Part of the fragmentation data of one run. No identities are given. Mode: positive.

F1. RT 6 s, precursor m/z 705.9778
644.009 100
705.982 62
602.023 49
645.013 27
582.023 14
622.034 13
644.069 11
432.184 6
685.965 6
304.827 6
665.959 6
261.073 5
522.737 5
444.174 5
639.976 5
492.025 5
614.398 5
634.852 5

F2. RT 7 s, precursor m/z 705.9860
644.018 100
705.983 45
602.023 31
645.007 13
582.035 11
622.021 11
685.988 10
532.548 7
644.961 7
601.943 7
508.741 6
555.947 6
665.958 6
427.920 6
524.989 5
84.954 5
466.837 5

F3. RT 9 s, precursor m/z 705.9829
644.012 100
705.980 62
602.020 23
644.999 19
582.022 12
622.035 12
602.139 7
655.983 6
535.812 5
544.902 5
354.015 5
498.915 5
583.025 5
487.194 5
561.989 5
659.994 5
646.014 5
242.883 5
345.908 5
624.003 5
364.017 5
457.989 4

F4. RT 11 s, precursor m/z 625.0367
622.028 100
623.031 31
540.005 13
477.990 5
558.016 4
475.992 3
541.008 3
413.975 2
393.969 2
455.989 2

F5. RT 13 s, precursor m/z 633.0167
191.076 100
359.164 33
527.249 21
505.256 17
337.168 15
338.170 14
427.153 13
521.232 11
339.171 9
147.112 8
169.095 7
506.257 7
360.164 6
192.078 6
328.138 5
528.255 5
353.146 4
507.258 3
428.153 3
522.235 3
342.098 3
405.160 2
499.236 2
340.173 2
479.125 2

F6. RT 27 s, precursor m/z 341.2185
244.165 100
147.112 57
110.069 54
341.220 51
130.086 50
129.102 47
226.156 32
209.100 30
157.132 28
127.085 20
245.170 19
227.118 18
136.075 16
155.083 15
166.060 14
209.123 13
235.084 12
230.111 12
315.181 12
226.123 12
195.076 11
98.061 11
183.113 11
115.087 11
183.148 11
286.151 10
223.152 10
190.065 10
152.075 9
195.112 9
241.133 9
251.153 9
234.124 8
193.073 8
213.129 8
147.080 7

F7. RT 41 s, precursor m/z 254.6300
110.069 100
195.112 41
167.117 20
111.074 12
84.081 10
166.060 10
227.110 7
96.046 7
143.121 7
209.105 7
178.116 5
95.057 5
86.095 5
242.192 5
190.130 5
119.060 4
237.133 4
249.139 4
136.086 4
178.138 4
233.139 4
196.120 4
181.088 4
93.041 4
140.001 4
82.050 4
108.067 3
132.040 3
162.060 3
227.087 3
120.054 3
142.016 3
164.088 3
96.070 3
125.066 3
185.072 3

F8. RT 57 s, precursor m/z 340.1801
110.070 100
266.125 60
155.093 60
288.110 48
305.136 43
323.146 40
249.099 38
130.049 16
227.102 14
244.129 14
248.116 14
221.103 14
260.114 14
287.127 13
186.088 12
147.075 11
176.081 9
267.129 9
306.129 9
324.150 8
111.073 8
289.113 8
168.077 7
253.166 5
250.100 5
169.061 5
158.091 5
220.120 5
156.096 4
141.066 4
84.043 3
123.054 3
238.129 3
138.065 3
101.070 3
282.148 3

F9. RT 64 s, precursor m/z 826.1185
622.029 100
188.070 37
623.031 13
205.097 10
189.074 4
146.059 2

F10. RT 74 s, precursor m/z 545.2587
230.113 100
213.087 24
231.116 12
203.064 10
133.060 7
227.102 7
199.106 6
244.129 6
129.102 5
332.144 5
344.182 5
175.071 5
183.148 5
86.096 4
187.109 4
197.126 3
229.118 3
157.061 3
215.139 3
270.143 3
147.076 2
203.106 2
245.135 2
185.090 2
235.096 2
201.085 2

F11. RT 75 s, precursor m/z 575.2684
244.094 100
373.138 52
133.061 41
216.099 22
215.140 22
428.216 21
356.110 14
331.161 12
198.089 12
120.080 12
225.125 12
129.064 12
197.126 10
486.224 10
374.141 10
332.186 10
226.081 9
328.116 9
245.087 9
241.081 9
226.121 9
245.133 8
199.075 8
243.134 8
217.135 8
182.047 8
345.138 7
575.277 7
227.101 6
310.106 6
244.132 6
355.127 6
258.112 6
171.074 6
573.293 6
217.096 5

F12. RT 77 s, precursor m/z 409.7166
129.101 100
240.135 73
210.161 38
183.112 35
339.201 35
201.121 31
244.092 31
106.048 26
181.131 23
136.070 22
214.115 21
195.114 19
241.135 18
309.162 18
321.197 18
222.128 18
102.057 17
351.164 17
357.209 17
311.208 16
223.111 16
308.193 16
256.161 16
165.052 16
197.128 15
310.144 15
271.137 14
84.076 14
343.165 14
337.147 13
258.150 13
243.133 13
110.074 13
266.149 13
84.046 13
238.162 13

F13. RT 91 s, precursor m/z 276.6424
110.070 100
227.113 14
185.090 12
111.072 9
167.085 6
128.068 6
223.153 6
86.095 6
209.105 5
169.135 5
213.080 4
178.135 4
139.087 4
245.139 4
84.042 3
129.101 3
156.071 3
181.109 3
234.130 2
136.081 2
228.121 2
102.043 2
143.118 2
101.070 2

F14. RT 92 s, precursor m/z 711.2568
413.203 100
344.182 55
296.124 50
227.104 28
595.271 27
613.278 26
478.194 26
321.156 25
349.151 25
711.258 21
167.081 17
414.207 17
345.185 11
229.118 11
614.283 10
225.087 9
139.088 9
297.127 9
596.277 9
479.196 9
450.198 9
496.203 9
250.119 9
342.167 8
326.172 8
183.077 7
576.173 6
199.110 6
247.129 6
368.084 5
594.189 5
511.175 5
268.132 5
577.269 5
252.104 5
279.110 5

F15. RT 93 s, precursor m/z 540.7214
201.123 100
130.050 23
147.076 16
262.102 14
245.080 14
229.118 13
199.072 12
256.093 11
102.055 11
171.076 9
185.055 9
156.101 8
202.128 8
217.083 8
286.139 6
244.092 5
189.089 5
133.062 5
331.158 5
397.133 5
141.101 5
181.059 5
227.064 5
300.118 4
84.041 4
203.100 4
274.104 4
282.109 4
127.048 4
355.157 4
328.117 4
86.095 4
145.061 4
183.110 4
286.106 4
184.096 3

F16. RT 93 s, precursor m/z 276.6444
110.070 100
167.081 12
227.115 12
185.091 11
139.086 9
111.073 8
223.153 7
169.133 7
209.101 6
112.108 5
128.070 4
143.121 4
178.132 4
181.109 4
93.044 4
83.057 3
95.056 3
213.087 2
170.134 2
82.064 2
157.070 2
186.102 2
229.143 2
234.119 2
156.078 2

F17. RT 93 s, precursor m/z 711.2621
413.203 100
296.126 59
344.181 58
227.104 40
321.158 33
595.271 33
613.283 32
167.080 27
414.205 24
478.192 24
711.256 22
349.152 19
199.109 15
326.173 12
614.290 12
252.097 11
229.118 11
345.185 11
139.086 10
596.275 10
268.129 10
368.087 9
450.203 9
479.197 8
297.127 8
247.133 7
394.099 7
484.233 7
157.097 6
577.262 6
594.178 6
183.075 6
250.119 6
511.179 6
314.136 6
576.168 6

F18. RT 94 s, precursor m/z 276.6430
110.070 100
185.091 12
227.113 10
93.045 7
139.085 7
128.069 6
169.130 6
167.081 5
83.057 5
156.076 5
223.157 5
82.063 5
178.133 4
111.070 4
136.087 4
166.059 4
209.108 3
228.111 3
143.120 2
213.083 2
245.134 2
86.094 2
234.126 2
140.087 2
121.038 2

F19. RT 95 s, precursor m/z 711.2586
413.206 100
344.185 60
296.121 50
321.159 47
227.103 42
167.082 37
478.198 31
595.281 30
349.154 29
613.287 26
229.117 21
414.210 21
326.174 18
711.250 17
297.131 17
450.205 15
367.164 15
577.263 13
139.087 13
199.112 12
314.138 11
614.284 11
345.197 10
250.125 10
225.089 10
596.268 9
322.162 9
415.223 8
395.199 8
394.104 8
576.163 7
368.082 7
511.181 7
484.257 6
354.160 6
324.155 6

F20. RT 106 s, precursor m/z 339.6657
235.082 100
304.105 44
190.060 24
217.073 15
322.117 15
189.076 11
193.069 9
236.085 8
294.122 7
218.054 6
110.070 5
305.106 5
244.129 4
165.076 4
147.076 4
130.047 4
227.106 3
95.057 3
323.127 2
281.082 2

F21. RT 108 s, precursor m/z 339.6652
235.083 100
304.106 38
217.071 22
190.062 19
322.113 19
193.073 9
236.087 9
218.055 9
189.075 9
294.119 8
110.071 7
305.102 5
287.079 5
130.050 4
168.027 4
244.128 3
259.084 3
130.080 3
84.045 3
140.032 3
295.120 3
323.115 3
124.039 2
207.087 2
271.073 2
147.079 2
219.082 2
165.080 2
227.102 2
171.067 2

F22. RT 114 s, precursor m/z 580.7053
201.122 100
130.048 29
147.077 27
324.190 23
256.094 19
185.052 19
229.123 15
84.045 14
245.077 14
343.193 14
484.198 13
321.083 12
110.066 11
169.130 10
555.211 10
343.126 10
268.092 10
466.196 10
228.100 10
369.174 9
371.113 9
262.104 9
227.063 9
346.127 9
244.130 8
173.122 8
129.098 8
244.084 8
199.073 7
384.091 7
102.055 7
209.093 7
456.205 7
241.084 7
325.113 7
339.164 7

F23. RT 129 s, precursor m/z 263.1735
244.166 100
130.085 43
86.095 43
147.114 31
157.135 28
120.081 23
98.059 21
129.102 19
209.130 14
84.077 13
226.156 12
103.058 10
121.088 9
245.166 8
116.068 7
91.049 7
203.079 6
175.087 6
227.159 6
87.099 5
110.069 5
131.082 5
227.136 4
156.080 4
125.070 4
104.056 4
107.049 4
126.050 4
139.997 3
245.143 3
157.089 3
136.070 3
115.062 3
134.067 3
158.061 3
93.046 3

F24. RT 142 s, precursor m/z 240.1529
110.070 100
234.123 12
166.058 11
235.118 10
178.130 7
223.154 7
93.044 6
156.074 6
190.131 6
95.060 5
111.058 4
208.171 4
116.071 4
101.968 4
138.063 3
118.054 3
129.099 3
149.098 3
175.100 3
152.130 3
136.045 2
173.108 2
119.056 2
109.035 2
81.043 2
120.054 2
224.154 2
196.096 2
121.089 2
158.010 2
121.064 2
85.990 2
146.082 2
192.117 2

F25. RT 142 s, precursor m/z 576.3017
314.174 100
217.120 84
266.126 41
363.181 40
235.121 38
315.172 19
229.157 18
155.093 17
110.071 16
500.239 15
573.319 13
249.099 12
419.726 12
259.137 11
218.123 11
428.219 9
405.728 8
267.131 7
391.176 7
364.183 7
183.150 7
420.227 6
576.310 6
185.093 6
195.113 6
101.071 6
207.125 6
236.124 5
331.163 5
226.121 5
545.321 5
574.323 5
376.196 5
296.164 5
517.271 4
312.194 4

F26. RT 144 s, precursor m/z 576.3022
314.172 100
217.119 84
266.126 39
363.179 37
235.120 36
315.171 19
155.093 17
110.070 15
500.237 14
573.315 13
259.136 13
419.722 11
249.100 11
218.122 8
405.724 8
364.180 7
183.150 7
391.175 6
428.215 6
195.113 6
545.321 5
207.123 5
236.122 5
420.222 5
267.129 5
101.070 5
229.154 5
576.301 4
501.240 4
345.167 4
252.146 4
166.062 4
574.315 4
126.054 4
331.163 4
339.204 4

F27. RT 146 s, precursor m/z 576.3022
314.171 100
217.119 87
363.178 42
235.119 40
266.125 39
315.171 18
110.071 18
500.236 16
155.092 15
259.135 13
573.314 12
419.721 11
249.099 11
218.122 8
364.182 8
428.214 8
183.150 7
405.723 7
391.174 7
207.124 7
267.129 6
195.113 6
229.155 6
236.122 6
345.168 6
420.224 6
101.070 5
576.300 5
545.320 5
517.263 5
245.129 5
363.678 4
339.203 4
252.147 4
476.262 4
331.161 4

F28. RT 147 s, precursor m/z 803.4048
314.172 100
576.302 72
576.803 55
217.118 20
577.303 19
315.173 19
215.139 18
419.721 16
266.124 13
363.177 12
628.294 12
573.314 9
420.220 8
468.248 5
405.722 5
500.237 4
235.120 4
577.805 4
455.217 4
468.747 4
406.222 3
155.094 3
218.124 3
629.295 3
110.071 3
574.317 3
524.310 3
229.118 3
477.193 3
316.177 2
372.226 2
517.266 2
267.131 2
216.140 2
364.182 2
545.322 2

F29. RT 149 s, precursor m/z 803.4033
314.171 100
576.306 59
576.805 43
215.139 28
217.117 24
315.171 16
577.307 15
419.720 15
266.126 15
363.178 14
628.292 11
573.317 9
468.242 8
420.220 7
405.721 6
229.117 5
216.142 5
455.216 5
500.234 5
235.119 5
110.071 4
577.797 4
524.315 3
545.320 3
201.123 3
629.290 3
155.090 3
346.200 3
296.160 3
486.294 3
183.149 3
517.262 3
468.750 3
218.124 3
249.095 3
574.320 2

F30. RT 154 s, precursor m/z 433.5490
388.176 100
217.120 88
285.104 81
110.070 75
221.106 72
413.163 69
310.146 62
332.658 49
235.121 43
349.165 43
363.180 40
388.677 37
278.143 37
266.127 34
207.124 31
183.150 28
374.176 27
296.166 26
391.178 26
324.144 26
199.109 24
193.108 24
356.177 24
276.114 23
101.070 22
204.076 21
84.042 21
314.175 20
155.091 20
166.061 18
294.120 18
389.178 17
264.131 16
208.113 14
414.168 14
165.074 14

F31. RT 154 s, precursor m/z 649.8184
314.171 100
217.118 58
388.169 24
315.174 17
413.160 15
285.102 13
235.119 13
363.179 12
388.669 10
493.238 10
221.103 10
649.822 9
349.163 8
647.272 7
493.738 7
573.312 7
479.240 6
310.141 6
218.122 5
332.655 5
195.111 5
436.697 5
266.125 4
374.172 4
304.150 4
302.150 4
183.147 4
391.171 4
219.079 3
101.070 3
294.118 3
648.312 3
339.203 3
545.319 3
389.171 3
414.162 3

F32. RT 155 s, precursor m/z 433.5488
388.167 100
285.100 94
110.069 94
217.117 88
221.101 88
413.158 82
310.140 78
332.652 49
363.175 49
349.160 48
266.123 45
235.117 39
278.142 37
388.670 37
207.122 36
193.108 30
101.069 30
324.139 29
155.091 29
276.107 29
374.170 28
183.147 25
391.171 25
204.076 25
166.059 24
314.168 23
199.106 23
296.158 21
165.076 20
181.096 19
356.170 19
333.154 17
208.107 16
414.159 16
294.116 15
318.156 14

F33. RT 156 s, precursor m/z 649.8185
314.170 100
217.118 53
388.169 21
363.179 15
315.174 15
413.159 13
285.101 13
235.119 11
649.822 11
493.236 10
388.673 9
573.314 8
221.103 7
302.151 6
647.269 6
493.738 6
349.162 6
648.310 5
391.171 5
218.120 5
183.148 5
436.691 5
266.126 5
310.143 4
374.172 4
479.240 4
332.655 4
195.112 4
129.102 4
430.251 4
138.054 4
545.319 3
219.079 3
541.765 3
494.242 3
389.174 3

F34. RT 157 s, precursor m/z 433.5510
388.171 100
221.103 95
413.160 91
217.118 88
110.070 86
285.101 84
310.143 74
235.120 53
332.652 49
349.162 48
207.123 45
278.142 42
388.671 39
183.148 38
266.125 37
324.139 37
374.173 37
363.177 35
193.106 32
296.161 28
391.170 28
101.070 28
155.091 27
356.170 26
181.097 25
276.108 25
314.170 24
166.060 23
199.106 22
333.154 22
204.076 21
294.125 21
209.092 21
249.098 19
208.107 18
286.105 18

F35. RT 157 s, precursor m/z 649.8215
314.169 100
217.117 53
388.165 20
413.157 17
315.173 15
235.117 14
285.101 14
363.176 14
493.235 11
388.667 10
221.099 9
647.266 9
459.244 8
349.159 8
649.816 8
310.141 8
573.310 7
302.150 6
199.106 6
436.692 6
332.654 6
218.120 6
479.241 6
195.111 5
266.124 5
493.733 5
183.148 5
129.100 5
414.160 5
648.318 4
389.168 4
339.199 4
193.104 4
541.764 4
138.054 4
101.069 4

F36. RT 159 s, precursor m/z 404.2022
136.060 100
129.100 20
127.086 15
143.115 12
86.095 9
213.016 9
137.063 7
244.127 7
175.089 6
110.071 6
248.161 6
98.983 6
155.080 5
171.112 5
199.070 5
261.089 5
104.051 4
245.077 4
201.123 4
376.119 4
227.068 4
164.995 4
84.042 4
231.138 4
147.111 4
130.105 4
120.064 3
171.077 3
85.029 3
102.056 3
226.117 3
233.153 3
181.094 3
243.135 3
130.064 3
147.077 3

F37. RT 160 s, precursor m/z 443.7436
235.120 100
217.119 82
363.179 42
314.169 26
391.176 22
236.124 15
207.123 15
276.111 15
266.128 14
110.070 14
166.061 12
155.091 11
208.111 11
294.124 10
201.125 10
86.095 9
339.203 8
273.163 8
218.123 7
226.118 7
162.101 7
181.100 7
136.074 7
183.148 7
199.109 7
213.127 7
197.130 6
322.177 6
211.145 6
132.100 6
364.181 6
315.170 5
126.055 5
173.129 5
195.112 5
156.099 4

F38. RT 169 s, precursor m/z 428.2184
269.107 100
110.070 81
397.165 63
217.118 59
266.126 50
380.172 47
235.119 41
363.178 37
302.145 34
166.061 34
324.656 29
207.124 27
252.081 25
155.092 24
241.112 22
183.148 19
380.671 18
259.136 17
391.173 17
270.109 15
296.161 15
398.169 15
101.070 14
294.122 14
366.174 14
208.109 13
345.166 13
196.088 13
314.170 12
276.109 12
84.044 12
199.107 12
181.097 11
325.158 11
346.155 10
316.142 10

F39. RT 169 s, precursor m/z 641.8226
314.172 100
217.118 57
269.107 27
397.165 24
363.177 20
380.172 20
315.172 18
235.118 15
573.313 9
391.173 8
641.820 8
485.241 8
266.126 7
380.672 7
631.277 6
485.739 6
471.244 6
110.071 6
218.122 5
324.657 5
241.111 5
166.060 5
428.696 5
270.110 5
195.111 4
302.151 4
296.158 4
183.148 4
533.767 4
101.068 4
364.181 4
545.319 4
252.080 4
294.121 3
398.170 3
366.177 3

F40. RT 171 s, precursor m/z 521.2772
245.113 100
201.123 43
129.101 43
229.119 27
259.092 17
443.214 13
246.116 11
358.161 10
231.097 9
242.186 9
102.054 7
199.107 7
171.112 7
215.139 6
346.162 6
185.129 5
227.102 5
226.156 5
241.082 5
355.196 5
356.147 4
202.126 4
327.202 4
181.097 4
84.080 4
394.159 3
197.128 3
425.203 3
148.059 3
130.104 3
213.086 3
372.176 3
217.120 3
230.122 3
254.153 3
468.281 3

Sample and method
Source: Staphylococcus aureus
MS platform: impact
Sample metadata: medium: CA-MHB; strain: D592; method: positive polarity, MS2; time: 1.50 h
Project: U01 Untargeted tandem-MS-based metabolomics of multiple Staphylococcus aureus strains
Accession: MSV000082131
